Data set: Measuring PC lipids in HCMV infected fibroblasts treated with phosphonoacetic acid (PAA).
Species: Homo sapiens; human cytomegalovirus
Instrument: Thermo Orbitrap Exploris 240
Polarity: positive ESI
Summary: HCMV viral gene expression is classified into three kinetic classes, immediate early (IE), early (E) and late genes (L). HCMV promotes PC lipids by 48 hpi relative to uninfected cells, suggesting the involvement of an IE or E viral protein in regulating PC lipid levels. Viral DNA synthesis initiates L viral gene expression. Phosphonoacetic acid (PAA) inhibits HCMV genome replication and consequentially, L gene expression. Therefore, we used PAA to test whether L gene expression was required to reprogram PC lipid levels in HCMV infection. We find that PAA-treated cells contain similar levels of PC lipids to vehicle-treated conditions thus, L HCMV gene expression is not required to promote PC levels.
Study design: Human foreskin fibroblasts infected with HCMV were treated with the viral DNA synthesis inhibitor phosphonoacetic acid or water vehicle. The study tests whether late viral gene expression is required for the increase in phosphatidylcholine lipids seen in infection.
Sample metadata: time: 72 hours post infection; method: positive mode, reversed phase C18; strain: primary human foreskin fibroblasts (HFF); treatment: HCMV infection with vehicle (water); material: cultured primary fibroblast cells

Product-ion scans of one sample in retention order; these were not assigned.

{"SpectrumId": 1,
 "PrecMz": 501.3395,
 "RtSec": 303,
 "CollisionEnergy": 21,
 "mz_values": [501.339, 292.682, 74.890, 331.746],
 "intensity_values": [100, 3, 3, 3]}

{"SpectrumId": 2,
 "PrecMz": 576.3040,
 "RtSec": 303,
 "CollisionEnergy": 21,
 "mz_values": [576.303, 102.128, 167.980, 515.249, 184.073, 185.990, 133.080, 322.880, 96.913, 88.112],
 "intensity_values": [100, 46, 4, 4, 2, 2, 2, 2, 2, 2]}

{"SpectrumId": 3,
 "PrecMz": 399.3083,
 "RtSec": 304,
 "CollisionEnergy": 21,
 "mz_values": [399.308, 80.947, 90.927, 163.204, 82.893],
 "intensity_values": [100, 1, 1, 1, 1]}

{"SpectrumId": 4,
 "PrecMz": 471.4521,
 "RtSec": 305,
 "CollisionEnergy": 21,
 "mz_values": [88.112, 89.956, 68.842, 63.706, 70.582, 57.728, 98.444],
 "intensity_values": [100, 47, 42, 38, 37, 36, 36]}

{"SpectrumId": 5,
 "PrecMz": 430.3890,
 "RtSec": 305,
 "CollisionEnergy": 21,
 "mz_values": [430.389, 311.294, 158.964, 64.977, 417.348, 139.086, 79.080, 170.873, 353.272, 65.970, 305.756],
 "intensity_values": [100, 45, 43, 7, 6, 6, 6, 6, 5, 5, 5]}

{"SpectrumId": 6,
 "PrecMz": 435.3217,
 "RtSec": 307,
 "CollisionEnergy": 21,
 "mz_values": [267.080, 364.218, 428.363, 334.811, 208.942, 248.053, 137.843],
 "intensity_values": [100, 86, 86, 86, 81, 81, 81]}

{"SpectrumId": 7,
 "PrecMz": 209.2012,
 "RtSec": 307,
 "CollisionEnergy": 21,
 "mz_values": [209.201, 149.023],
 "intensity_values": [100, 3]}

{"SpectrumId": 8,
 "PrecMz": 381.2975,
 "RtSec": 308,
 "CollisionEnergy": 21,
 "mz_values": [381.298, 203.086, 132.111, 201.068, 304.374, 151.139, 312.287, 275.953],
 "intensity_values": [100, 19, 5, 4, 4, 4, 4, 4]}

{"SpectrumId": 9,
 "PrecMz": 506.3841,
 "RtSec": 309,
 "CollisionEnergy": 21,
 "mz_values": [463.269, 104.107, 285.350, 60.081, 184.074, 212.795, 74.034, 163.932, 234.736, 257.216, 103.962, 337.385],
 "intensity_values": [100, 43, 43, 41, 41, 41, 40, 38, 37, 36, 36, 34]}

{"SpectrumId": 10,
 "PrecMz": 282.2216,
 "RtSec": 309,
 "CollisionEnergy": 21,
 "mz_values": [282.222, 265.253, 97.101, 247.242, 128.107, 90.977, 83.086, 60.081, 62.975, 109.101, 78.997],
 "intensity_values": [100, 7, 7, 7, 3, 3, 3, 3, 2, 2, 2]}

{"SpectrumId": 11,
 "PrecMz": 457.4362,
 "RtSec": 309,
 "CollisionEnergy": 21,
 "mz_values": [74.097, 338.342, 202.066, 75.888, 235.193, 396.996, 125.993, 405.800],
 "intensity_values": [100, 57, 45, 35, 32, 30, 30, 29]}

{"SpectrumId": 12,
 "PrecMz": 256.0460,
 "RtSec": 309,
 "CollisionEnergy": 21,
 "mz_values": [256.046, 194.010, 88.076],
 "intensity_values": [100, 62, 48]}

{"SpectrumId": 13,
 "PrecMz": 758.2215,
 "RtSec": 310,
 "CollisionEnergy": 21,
 "mz_values": [758.221, 299.061, 281.051, 359.028, 429.088, 415.036, 503.106, 355.069, 184.073, 221.084, 149.045, 341.017, 239.094, 212.256],
 "intensity_values": [100, 29, 15, 13, 12, 12, 10, 10, 8, 8, 8, 7, 6, 4]}

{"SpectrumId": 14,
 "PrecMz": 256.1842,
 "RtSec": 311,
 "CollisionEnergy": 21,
 "mz_values": [256.184, 88.076],
 "intensity_values": [100, 8]}

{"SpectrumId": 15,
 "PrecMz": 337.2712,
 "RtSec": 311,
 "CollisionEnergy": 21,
 "mz_values": [337.272, 303.305, 113.079, 56.002, 52.951],
 "intensity_values": [100, 4, 3, 3, 2]}

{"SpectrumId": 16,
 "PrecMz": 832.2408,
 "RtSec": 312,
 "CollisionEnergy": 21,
 "mz_values": [832.238, 355.070, 299.062, 281.052, 221.085, 415.036, 239.095, 273.153, 205.074, 745.466, 581.178, 149.045, 401.138, 212.849],
 "intensity_values": [100, 57, 18, 15, 15, 10, 9, 9, 8, 7, 7, 7, 7, 6]}

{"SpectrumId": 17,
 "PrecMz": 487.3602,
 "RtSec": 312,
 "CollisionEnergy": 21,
 "mz_values": [487.360, 104.054, 70.944, 238.056, 128.077, 276.137, 154.190],
 "intensity_values": [100, 3, 3, 3, 3, 3, 3]}

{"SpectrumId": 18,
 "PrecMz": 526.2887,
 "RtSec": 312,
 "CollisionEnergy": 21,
 "mz_values": [466.239, 89.060, 104.107, 167.980, 184.074, 348.356, 327.204, 397.812, 85.104, 109.118, 191.839, 77.053],
 "intensity_values": [100, 53, 53, 52, 43, 41, 37, 35, 35, 35, 35, 34]}

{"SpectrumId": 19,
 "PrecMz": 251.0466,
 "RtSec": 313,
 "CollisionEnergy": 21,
 "mz_values": [251.047, 73.924, 163.841],
 "intensity_values": [100, 4, 3]}

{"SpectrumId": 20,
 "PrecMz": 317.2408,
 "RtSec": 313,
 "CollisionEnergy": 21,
 "mz_values": [102.128, 299.164, 227.955, 71.081, 197.917],
 "intensity_values": [100, 37, 30, 26, 26]}

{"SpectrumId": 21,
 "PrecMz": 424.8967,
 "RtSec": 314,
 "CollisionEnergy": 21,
 "mz_values": [158.964, 424.896, 288.922, 239.148, 257.103, 104.897],
 "intensity_values": [100, 44, 23, 14, 14, 11]}

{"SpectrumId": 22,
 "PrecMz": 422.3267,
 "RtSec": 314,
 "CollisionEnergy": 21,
 "mz_values": [60.081, 116.157, 270.954],
 "intensity_values": [100, 91, 79]}

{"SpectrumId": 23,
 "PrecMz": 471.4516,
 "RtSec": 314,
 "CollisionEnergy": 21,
 "mz_values": [88.112, 427.458, 127.883],
 "intensity_values": [100, 23, 19]}

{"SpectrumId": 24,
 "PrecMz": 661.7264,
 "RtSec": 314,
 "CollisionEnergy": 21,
 "mz_values": [328.187, 526.289, 201.112, 184.073, 228.283, 92.948, 402.857, 103.947, 79.876, 609.970, 535.796, 336.124, 102.930, 273.290],
 "intensity_values": [100, 80, 80, 64, 47, 46, 44, 43, 42, 41, 40, 40, 40, 38]}

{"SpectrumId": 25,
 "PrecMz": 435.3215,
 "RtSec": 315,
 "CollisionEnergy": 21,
 "mz_values": [58.172, 65.448, 64.513, 321.589, 141.470, 433.182, 133.427, 173.259, 71.361, 78.344, 137.593, 55.323],
 "intensity_values": [100, 99, 98, 92, 90, 89, 88, 88, 88, 87, 86, 86]}

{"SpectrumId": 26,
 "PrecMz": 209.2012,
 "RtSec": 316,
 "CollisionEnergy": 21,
 "mz_values": [209.201, 149.023, 167.034, 102.041, 66.908],
 "intensity_values": [100, 3, 1, 1, 1]}

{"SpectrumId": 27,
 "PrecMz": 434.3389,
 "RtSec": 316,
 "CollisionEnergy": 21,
 "mz_values": [434.339, 203.085, 147.898, 378.250, 98.884, 112.886, 131.101],
 "intensity_values": [100, 43, 10, 9, 9, 8, 8]}

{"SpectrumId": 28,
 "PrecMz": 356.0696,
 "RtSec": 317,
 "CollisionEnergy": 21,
 "mz_values": [356.070, 286.010, 73.047, 200.806, 285.011, 144.097, 62.081, 89.067, 165.818, 268.109],
 "intensity_values": [100, 15, 15, 10, 9, 9, 9, 9, 8, 8]}

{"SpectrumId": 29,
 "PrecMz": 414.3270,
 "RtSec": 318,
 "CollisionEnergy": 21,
 "mz_values": [414.327, 302.144, 301.142, 203.085, 80.948, 171.006],
 "intensity_values": [100, 2, 1, 1, 1, 1]}

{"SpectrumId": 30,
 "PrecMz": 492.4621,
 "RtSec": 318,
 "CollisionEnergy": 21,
 "mz_values": [102.128, 85.101],
 "intensity_values": [100, 5]}

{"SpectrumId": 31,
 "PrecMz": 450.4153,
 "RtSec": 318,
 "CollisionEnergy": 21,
 "mz_values": [60.081, 450.415],
 "intensity_values": [100, 6]}

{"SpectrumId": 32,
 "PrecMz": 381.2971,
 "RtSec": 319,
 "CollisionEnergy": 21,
 "mz_values": [381.298, 310.168, 197.854, 345.180, 147.031, 124.075, 298.793, 153.080, 198.042, 216.029],
 "intensity_values": [100, 3, 3, 3, 3, 3, 3, 3, 3, 3]}

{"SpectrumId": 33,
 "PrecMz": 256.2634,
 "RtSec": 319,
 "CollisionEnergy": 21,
 "mz_values": [256.263, 194.009],
 "intensity_values": [100, 1]}

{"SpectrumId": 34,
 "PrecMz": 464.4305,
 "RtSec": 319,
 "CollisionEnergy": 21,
 "mz_values": [74.096, 464.430],
 "intensity_values": [100, 6]}

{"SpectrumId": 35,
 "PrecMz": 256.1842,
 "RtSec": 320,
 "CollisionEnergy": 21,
 "mz_values": [256.184, 194.009],
 "intensity_values": [100, 11]}

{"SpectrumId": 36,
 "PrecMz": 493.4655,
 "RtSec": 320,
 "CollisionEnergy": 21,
 "mz_values": [102.128, 103.131, 158.964, 85.101, 493.464],
 "intensity_values": [100, 22, 9, 5, 5]}

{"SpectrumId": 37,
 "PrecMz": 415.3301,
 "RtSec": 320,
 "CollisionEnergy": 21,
 "mz_values": [415.330, 119.085, 80.948, 204.181, 80.016, 362.762, 92.033, 236.055, 337.940, 132.123, 303.147, 297.123, 175.020],
 "intensity_values": [100, 3, 2, 1, 1, 1, 1, 1, 1, 1, 1, 1, 1]}

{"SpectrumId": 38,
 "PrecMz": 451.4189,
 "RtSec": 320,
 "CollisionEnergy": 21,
 "mz_values": [60.081, 61.084, 203.086, 451.418],
 "intensity_values": [100, 14, 10, 9]}

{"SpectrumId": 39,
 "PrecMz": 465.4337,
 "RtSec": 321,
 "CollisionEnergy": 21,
 "mz_values": [74.096, 75.100, 465.434, 312.326],
 "intensity_values": [100, 15, 5, 4]}

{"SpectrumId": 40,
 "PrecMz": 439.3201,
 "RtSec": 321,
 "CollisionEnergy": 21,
 "mz_values": [439.319, 292.909, 141.989, 187.209, 218.767, 343.260, 121.026, 201.815, 96.025, 182.225, 330.397],
 "intensity_values": [100, 3, 3, 3, 3, 3, 3, 3, 3, 2, 2]}

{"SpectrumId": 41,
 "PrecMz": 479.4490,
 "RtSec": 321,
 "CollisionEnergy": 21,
 "mz_values": [88.112, 89.115, 203.085, 479.450, 71.086],
 "intensity_values": [100, 24, 20, 7, 4]}

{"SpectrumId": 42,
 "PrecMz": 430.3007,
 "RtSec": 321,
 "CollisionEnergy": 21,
 "mz_values": [430.299, 158.964, 311.294, 360.029, 64.977, 340.286, 201.103, 198.144, 197.939, 168.958],
 "intensity_values": [100, 82, 23, 12, 11, 10, 8, 8, 8, 8]}

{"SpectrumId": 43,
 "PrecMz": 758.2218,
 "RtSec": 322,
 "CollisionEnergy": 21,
 "mz_values": [758.221, 299.062, 359.029, 281.051, 429.086, 184.073, 415.036, 503.107, 341.019, 149.045, 355.070, 239.094, 221.085, 225.043],
 "intensity_values": [100, 26, 14, 14, 13, 11, 10, 9, 7, 7, 7, 6, 6, 4]}

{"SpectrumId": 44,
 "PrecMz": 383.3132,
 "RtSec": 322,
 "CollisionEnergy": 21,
 "mz_values": [383.313, 370.949, 339.272, 354.050, 172.874, 165.019, 137.030, 271.790, 109.116, 208.144],
 "intensity_values": [100, 1, 1, 1, 1, 1, 1, 1, 1, 1]}

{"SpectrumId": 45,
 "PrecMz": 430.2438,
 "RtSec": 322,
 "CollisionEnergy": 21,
 "mz_values": [430.243, 158.964, 311.294, 98.984, 60.081, 360.030, 272.186, 386.148, 173.074, 303.169, 246.009],
 "intensity_values": [100, 56, 16, 14, 10, 9, 8, 8, 7, 7, 7]}

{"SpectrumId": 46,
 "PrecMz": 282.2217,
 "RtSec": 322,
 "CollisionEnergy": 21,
 "mz_values": [282.221, 247.242, 265.252, 115.115, 60.085, 200.923, 155.055],
 "intensity_values": [100, 5, 4, 2, 2, 2, 2]}

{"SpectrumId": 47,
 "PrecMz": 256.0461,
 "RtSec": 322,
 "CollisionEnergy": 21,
 "mz_values": [256.046, 194.009, 88.076],
 "intensity_values": [100, 60, 57]}

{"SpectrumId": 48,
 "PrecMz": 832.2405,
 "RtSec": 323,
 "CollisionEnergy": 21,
 "mz_values": [832.240, 355.070, 299.062, 281.051, 239.094, 221.084, 184.073, 285.011, 415.039, 429.090, 205.784, 256.752, 727.720, 304.872],
 "intensity_values": [100, 59, 22, 18, 14, 10, 9, 9, 8, 7, 6, 6, 6, 6]}

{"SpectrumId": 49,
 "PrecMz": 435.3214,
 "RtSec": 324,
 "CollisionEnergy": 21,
 "mz_values": [435.323, 406.849, 169.114, 132.834],
 "intensity_values": [100, 24, 23, 22]}

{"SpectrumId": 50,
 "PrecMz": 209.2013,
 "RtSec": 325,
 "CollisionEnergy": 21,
 "mz_values": [209.201, 149.023, 167.034],
 "intensity_values": [100, 4, 1]}

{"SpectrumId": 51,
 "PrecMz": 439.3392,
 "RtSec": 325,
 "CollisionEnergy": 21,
 "mz_values": [439.339],
 "intensity_values": [100]}

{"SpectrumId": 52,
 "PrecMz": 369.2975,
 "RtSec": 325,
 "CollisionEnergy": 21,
 "mz_values": [369.298, 203.085, 328.409, 181.853, 299.343, 146.847],
 "intensity_values": [100, 12, 2, 2, 2, 2]}

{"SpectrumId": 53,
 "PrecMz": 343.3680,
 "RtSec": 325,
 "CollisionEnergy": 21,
 "mz_values": [75.044, 286.244, 235.186, 144.008, 73.889, 57.034, 159.005, 272.881, 192.037],
 "intensity_values": [100, 84, 72, 69, 68, 62, 61, 58, 56]}

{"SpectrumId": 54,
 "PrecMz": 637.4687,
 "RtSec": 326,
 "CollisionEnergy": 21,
 "mz_values": [637.471, 628.954, 133.086, 617.989, 474.964, 234.152],
 "intensity_values": [100, 13, 11, 10, 9, 9]}

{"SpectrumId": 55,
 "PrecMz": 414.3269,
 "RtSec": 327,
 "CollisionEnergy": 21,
 "mz_values": [414.322, 302.144, 301.141, 80.948, 189.016, 171.005, 190.019],
 "intensity_values": [100, 35, 16, 6, 5, 4, 4]}

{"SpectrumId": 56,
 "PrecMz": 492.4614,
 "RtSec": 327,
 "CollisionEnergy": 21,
 "mz_values": [102.128, 85.101],
 "intensity_values": [100, 6]}

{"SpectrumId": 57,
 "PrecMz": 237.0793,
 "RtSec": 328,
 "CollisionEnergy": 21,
 "mz_values": [237.079, 131.085, 222.140],
 "intensity_values": [100, 36, 2]}

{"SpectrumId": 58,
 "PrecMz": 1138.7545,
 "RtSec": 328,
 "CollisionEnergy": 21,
 "mz_values": [732.417, 563.228, 564.231, 676.358, 731.413, 730.292, 844.542, 788.483, 675.350, 619.289, 620.293, 729.290, 219.175, 786.360],
 "intensity_values": [100, 93, 80, 68, 60, 55, 51, 49, 43, 36, 35, 25, 22, 19]}

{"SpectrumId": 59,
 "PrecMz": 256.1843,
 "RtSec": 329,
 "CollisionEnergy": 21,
 "mz_values": [256.184, 194.009, 88.076],
 "intensity_values": [100, 9, 4]}

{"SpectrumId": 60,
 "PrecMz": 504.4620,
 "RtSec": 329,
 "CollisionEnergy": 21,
 "mz_values": [88.112, 102.127, 275.199, 451.779, 95.116, 126.151, 127.020, 287.073, 504.458],
 "intensity_values": [100, 38, 34, 33, 31, 30, 30, 28, 27]}

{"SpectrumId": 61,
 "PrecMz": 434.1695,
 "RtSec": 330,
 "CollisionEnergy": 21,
 "mz_values": [237.079, 385.117, 434.170, 181.071],
 "intensity_values": [100, 16, 12, 5]}

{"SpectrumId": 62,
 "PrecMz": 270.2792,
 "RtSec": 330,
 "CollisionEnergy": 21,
 "mz_values": [270.279, 268.101, 260.979, 182.214],
 "intensity_values": [100, 4, 3, 3]}

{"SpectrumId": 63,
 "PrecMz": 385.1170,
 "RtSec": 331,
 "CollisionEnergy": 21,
 "mz_values": [163.061, 385.117, 181.071, 299.062, 281.051, 338.342, 237.079, 149.045],
 "intensity_values": [100, 99, 71, 29, 14, 8, 7, 6]}

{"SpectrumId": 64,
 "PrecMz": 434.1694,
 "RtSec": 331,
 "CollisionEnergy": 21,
 "mz_values": [238.080, 237.079, 386.117, 203.085, 181.071, 163.060, 127.015, 239.076, 223.965],
 "intensity_values": [100, 80, 31, 25, 9, 6, 5, 5, 4]}

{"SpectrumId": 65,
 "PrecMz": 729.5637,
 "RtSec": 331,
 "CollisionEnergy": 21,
 "mz_values": [413.266, 339.287],
 "intensity_values": [100, 7]}

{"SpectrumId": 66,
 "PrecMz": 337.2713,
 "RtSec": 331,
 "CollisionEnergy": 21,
 "mz_values": [337.272, 256.264, 320.309, 136.838, 246.188],
 "intensity_values": [100, 5, 2, 2, 2]}

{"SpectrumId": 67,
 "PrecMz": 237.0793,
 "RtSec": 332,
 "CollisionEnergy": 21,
 "mz_values": [132.089, 131.086, 106.924, 50.955, 160.929, 207.012],
 "intensity_values": [100, 62, 34, 32, 32, 27]}

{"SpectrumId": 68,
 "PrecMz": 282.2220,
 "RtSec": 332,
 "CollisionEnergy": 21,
 "mz_values": [282.222, 81.070, 78.917, 96.947, 53.922, 75.015],
 "intensity_values": [100, 2, 2, 2, 2, 2]}

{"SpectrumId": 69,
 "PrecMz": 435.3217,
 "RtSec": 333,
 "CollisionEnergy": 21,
 "mz_values": [435.325, 238.080, 237.079, 203.086, 386.116, 239.077, 387.118, 163.061, 182.072, 186.039, 114.004, 318.782, 304.012, 283.328],
 "intensity_values": [100, 78, 63, 27, 22, 8, 5, 5, 5, 5, 5, 4, 4, 4]}

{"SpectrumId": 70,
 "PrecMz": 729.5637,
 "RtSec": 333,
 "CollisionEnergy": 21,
 "mz_values": [414.269, 415.272, 184.073, 413.262, 624.758, 436.787, 305.240, 316.264, 142.891, 91.075, 721.828, 108.010, 148.912, 137.128],
 "intensity_values": [100, 69, 57, 51, 41, 40, 38, 34, 34, 34, 33, 31, 31, 30]}

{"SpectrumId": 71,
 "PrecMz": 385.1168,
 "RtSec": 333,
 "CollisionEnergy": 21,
 "mz_values": [163.061, 181.071, 182.071, 300.063, 164.061, 282.052, 339.346, 71.090, 65.885, 299.062, 313.038, 194.157, 350.218, 182.967],
 "intensity_values": [100, 53, 37, 35, 31, 17, 13, 10, 9, 9, 9, 8, 8, 8]}

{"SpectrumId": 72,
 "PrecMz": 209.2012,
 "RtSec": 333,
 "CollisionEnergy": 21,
 "mz_values": [209.201, 149.023, 203.085, 167.034],
 "intensity_values": [100, 7, 2, 1]}

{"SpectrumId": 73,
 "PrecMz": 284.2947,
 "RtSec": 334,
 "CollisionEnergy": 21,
 "mz_values": [284.295],
 "intensity_values": [100]}

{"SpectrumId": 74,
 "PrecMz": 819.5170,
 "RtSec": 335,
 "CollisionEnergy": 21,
 "mz_values": [184.073, 624.764, 462.307, 447.225, 198.201, 382.345, 323.327],
 "intensity_values": [100, 86, 85, 79, 79, 79, 73]}

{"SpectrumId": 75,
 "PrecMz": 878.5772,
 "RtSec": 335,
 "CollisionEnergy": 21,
 "mz_values": [878.576, 527.298, 471.238, 415.175, 581.237, 675.352, 731.416, 563.228, 583.364, 184.073, 619.288, 493.218, 92.895, 225.818],
 "intensity_values": [100, 63, 46, 37, 34, 32, 26, 18, 17, 13, 13, 10, 10, 10]}

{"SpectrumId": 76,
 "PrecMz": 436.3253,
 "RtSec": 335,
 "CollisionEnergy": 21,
 "mz_values": [436.327, 391.284, 125.000, 149.023, 239.076, 300.894, 237.080, 330.933, 110.005, 63.023, 81.880, 109.935],
 "intensity_values": [100, 34, 32, 31, 26, 22, 22, 21, 19, 17, 16, 16]}

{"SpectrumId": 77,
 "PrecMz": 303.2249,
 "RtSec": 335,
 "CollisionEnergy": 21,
 "mz_values": [102.128, 225.946, 181.810, 120.032, 283.351, 254.081, 231.269, 132.858],
 "intensity_values": [100, 66, 52, 44, 41, 39, 39, 37]}

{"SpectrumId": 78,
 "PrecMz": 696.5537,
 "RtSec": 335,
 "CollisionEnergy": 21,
 "mz_values": [184.073, 413.266, 133.086, 158.964, 203.205, 293.089, 460.915],
 "intensity_values": [100, 23, 5, 5, 5, 4, 4]}

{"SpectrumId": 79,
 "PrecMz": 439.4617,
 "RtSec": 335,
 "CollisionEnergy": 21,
 "mz_values": [102.127, 133.086, 356.981, 383.255],
 "intensity_values": [100, 89, 84, 77]}

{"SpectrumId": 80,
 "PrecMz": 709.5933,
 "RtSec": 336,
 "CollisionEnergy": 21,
 "mz_values": [76.101, 425.309, 487.359, 104.900, 88.082, 671.161, 426.315, 103.879, 111.894],
 "intensity_values": [100, 99, 95, 95, 81, 80, 79, 77, 76]}

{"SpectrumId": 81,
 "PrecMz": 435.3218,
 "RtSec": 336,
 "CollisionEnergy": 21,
 "mz_values": [391.284, 239.077, 149.024, 110.088, 79.071, 127.125],
 "intensity_values": [100, 43, 43, 37, 37, 34]}

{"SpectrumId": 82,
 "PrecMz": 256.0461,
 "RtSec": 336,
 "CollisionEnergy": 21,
 "mz_values": [256.046, 194.009],
 "intensity_values": [100, 50]}

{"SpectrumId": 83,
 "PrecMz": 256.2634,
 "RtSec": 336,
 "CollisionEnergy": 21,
 "mz_values": [256.263, 194.009],
 "intensity_values": [100, 2]}

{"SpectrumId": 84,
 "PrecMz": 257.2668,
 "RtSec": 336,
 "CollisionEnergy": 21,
 "mz_values": [257.267, 195.012, 88.076, 196.006],
 "intensity_values": [100, 1, 1, 1]}

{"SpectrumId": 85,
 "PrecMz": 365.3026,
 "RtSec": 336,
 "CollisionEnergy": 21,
 "mz_values": [365.302, 203.085],
 "intensity_values": [100, 1]}

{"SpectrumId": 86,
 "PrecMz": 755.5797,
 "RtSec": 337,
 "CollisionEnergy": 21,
 "mz_values": [413.266, 365.303, 414.270],
 "intensity_values": [100, 15, 4]}

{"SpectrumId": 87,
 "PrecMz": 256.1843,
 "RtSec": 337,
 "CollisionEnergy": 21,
 "mz_values": [256.184, 194.009],
 "intensity_values": [100, 7]}

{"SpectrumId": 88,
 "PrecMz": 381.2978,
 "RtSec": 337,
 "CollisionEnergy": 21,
 "mz_values": [381.298],
 "intensity_values": [100]}

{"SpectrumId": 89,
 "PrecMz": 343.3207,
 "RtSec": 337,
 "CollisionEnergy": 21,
 "mz_values": [97.101, 343.317, 75.044, 111.117, 93.055, 83.086, 57.070, 69.070, 203.085, 125.132, 57.034, 71.086, 85.101, 139.148],
 "intensity_values": [100, 77, 68, 60, 53, 53, 44, 40, 38, 36, 28, 25, 24, 11]}

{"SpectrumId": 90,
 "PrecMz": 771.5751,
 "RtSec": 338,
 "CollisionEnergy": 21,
 "mz_values": [413.266, 414.270],
 "intensity_values": [100, 5]}

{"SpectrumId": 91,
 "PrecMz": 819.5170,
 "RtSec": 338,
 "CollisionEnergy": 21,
 "mz_values": [413.267, 184.075, 430.248, 228.171, 127.956, 223.101, 347.865, 698.030],
 "intensity_values": [100, 90, 81, 71, 66, 65, 65, 64]}
